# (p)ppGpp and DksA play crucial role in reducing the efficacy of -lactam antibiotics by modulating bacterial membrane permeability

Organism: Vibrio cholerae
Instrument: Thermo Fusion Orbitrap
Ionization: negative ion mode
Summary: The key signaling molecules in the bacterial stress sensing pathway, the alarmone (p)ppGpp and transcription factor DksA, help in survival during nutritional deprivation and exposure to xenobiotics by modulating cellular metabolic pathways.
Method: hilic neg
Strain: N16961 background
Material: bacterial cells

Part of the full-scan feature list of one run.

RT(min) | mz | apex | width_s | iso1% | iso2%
4.37 | 412.622 | 5.7e3 | 9 | - | -
4.37 | 284.895 | 5.6e3 | 18 | - | -
4.37 | 598.478 | 5.3e3 | 14 | - | -
4.37 | 173.004 | 5.1e3 | 46 | - | -
4.37 | 344.723 | 5.0e3 | 25 | - | -
4.37 | 778.290 | 4.9e3 | 12 | - | -
4.40 | 334.694 | 4.7e4 | 41 | - | -
4.40 | 135.921 | 4.2e4 | 51 | - | -
4.40 | 316.723 | 3.6e4 | 25 | - | -
4.40 | 119.947 | 3.2e4 | 48 | - | -
4.40 | 390.082 | 2.9e4 | 30 | - | -
4.40 | 112.896 | 2.7e4 | 57 | - | -
4.40 | 318.720 | 2.6e4 | 32 | - | -
4.40 | 482.560 | 2.6e4 | 28 | - | -
4.40 | 408.627 | 2.5e4 | 25 | - | -
4.40 | 480.562 | 2.2e4 | 21 | - | -
4.40 | 314.726 | 2.0e4 | 27 | - | -
4.40 | 484.557 | 1.9e4 | 25 | - | -
4.40 | 556.492 | 1.7e4 | 25 | - | -
4.40 | 137.918 | 1.7e4 | 48 | - | -
4.40 | 614.451 | 1.6e4 | 16 | - | -
4.40 | 410.624 | 1.5e4 | 19 | - | -
4.40 | 290.841 | 1.4e4 | 30 | - | -
4.40 | 464.588 | 1.4e4 | 18 | - | -
4.40 | 554.495 | 1.3e4 | 19 | - | -
4.40 | 704.357 | 1.2e4 | 19 | - | -
4.40 | 262.759 | 1.1e4 | 50 | - | -
4.40 | 310.994 | 1.0e4 | 71 | - | -
4.40 | 632.422 | 1.0e4 | 21 | - | -
4.40 | 486.554 | 1.0e4 | 19 | - | -
4.40 | 404.632 | 1.0e4 | 27 | - | -
4.40 | 175.072 | 9.9e3 | 46 | - | -
4.40 | 359.716 | 9.9e3 | 43 | - | -
4.40 | 988.108 | 9.2e3 | 25 | - | -
4.40 | 278.822 | 9.1e3 | 34 | - | -
4.40 | 177.092 | 9.1e3 | 201 | - | -
4.40 | 628.428 | 8.8e3 | 21 | - | -
4.40 | 240.002 | 8.5e3 | 34 | - | -
4.40 | 478.565 | 8.5e3 | 19 | - | -
4.40 | 300.749 | 8.2e3 | 30 | - | -
4.40 | 283.786 | 7.9e3 | 25 | - | -
4.40 | 187.047 | 7.7e3 | 34 | - | -
4.40 | 686.387 | 7.4e3 | 16 | - | -
4.40 | 618.445 | 7.4e3 | 27 | - | -
4.40 | 702.360 | 7.2e3 | 19 | - | -
4.40 | 524.544 | 6.8e3 | 12 | - | -
4.40 | 340.729 | 6.7e3 | 28 | - | -
4.40 | 162.842 | 6.6e3 | 39 | - | -
4.40 | 338.689 | 6.6e3 | 39 | - | -
4.40 | 509.579 | 6.6e3 | 11 | - | -
4.40 | 507.581 | 6.4e3 | 12 | - | -
4.40 | 258.978 | 6.2e3 | 27 | - | -
4.40 | 127.015 | 5.9e3 | 78 | - | -
4.40 | 766.311 | 5.4e3 | 16 | - | -
4.40 | 403.925 | 5.3e3 | 19 | - | -
4.40 | 762.316 | 5.1e3 | 16 | - | -
4.40 | 676.404 | 5.1e3 | 14 | - | -
4.40 | 600.474 | 5.0e3 | 9 | - | -
4.40 | 284.971 | 4.9e3 | 18 | - | -
4.43 | 330.700 | 3.8e4 | 25 | - | -
4.43 | 260.761 | 3.4e4 | 46 | - | -
4.43 | 182.834 | 2.8e4 | 50 | - | -
4.43 | 466.585 | 1.5e4 | 23 | - | -
4.43 | 540.518 | 1.3e4 | 19 | - | -
4.43 | 112.897 | 1.3e4 | 53 | - | -
4.43 | 296.934 | 1.2e4 | 21 | - | -
4.43 | 630.425 | 1.2e4 | 25 | - | -
4.43 | 393.278 | 1.1e4 | 18 | - | -
4.43 | 266.796 | 1.0e4 | 48 | - | -
4.43 | 206.017 | 9.8e3 | 37 | - | -
4.43 | 719.487 | 8.3e3 | 75 | - | -
4.43 | 417.101 | 6.7e3 | 21 | - | -
4.43 | 153.030 | 6.2e3 | 41 | - | -
4.43 | 118.969 | 6.2e3 | 46 | - | -
4.43 | 388.658 | 5.9e3 | 14 | - | -
4.43 | 302.746 | 5.3e3 | 12 | - | -
4.43 | 185.082 | 5.2e3 | 41 | - | -
4.43 | 972.134 | 5.0e3 | 16 | - | -
4.43 | 984.114 | 4.7e3 | 9 | - | -
4.43 | 343.742 | 4.7e3 | 23 | - | -
4.46 | 558.489 | 1.5e4 | 23 | - | -
4.46 | 117.929 | 1.2e4 | 51 | - | -
4.46 | 690.381 | 1.2e4 | 19 | - | -
4.46 | 708.352 | 9.8e3 | 25 | - | -
4.46 | 385.162 | 7.7e3 | 30 | - | -
4.46 | 96.922 | 7.6e3 | 44 | - | -
4.46 | 186.829 | 7.4e3 | 60 | - | -
4.46 | 674.407 | 7.4e3 | 27 | - | -
4.46 | 357.719 | 7.2e3 | 44 | - | -
4.46 | 280.812 | 6.7e3 | 46 | - | -
4.46 | 361.713 | 6.6e3 | 32 | - | -
4.46 | 400.307 | 6.3e3 | 19 | - | -
4.46 | 336.095 | 6.0e3 | 35 | - | -
4.46 | 305.099 | 5.8e3 | 23 | - | -
4.46 | 416.848 | 5.3e3 | 27 | - | -
4.48 | 238.004 | 2.2e4 | 41 | - | -
4.48 | 248.033 | 1.7e4 | 39 | - | -
4.48 | 223.002 | 1.6e4 | 35 | - | -
4.48 | 240.793 | 1.5e4 | 34 | - | -
4.48 | 222.030 | 6.1e3 | 34 | - | -
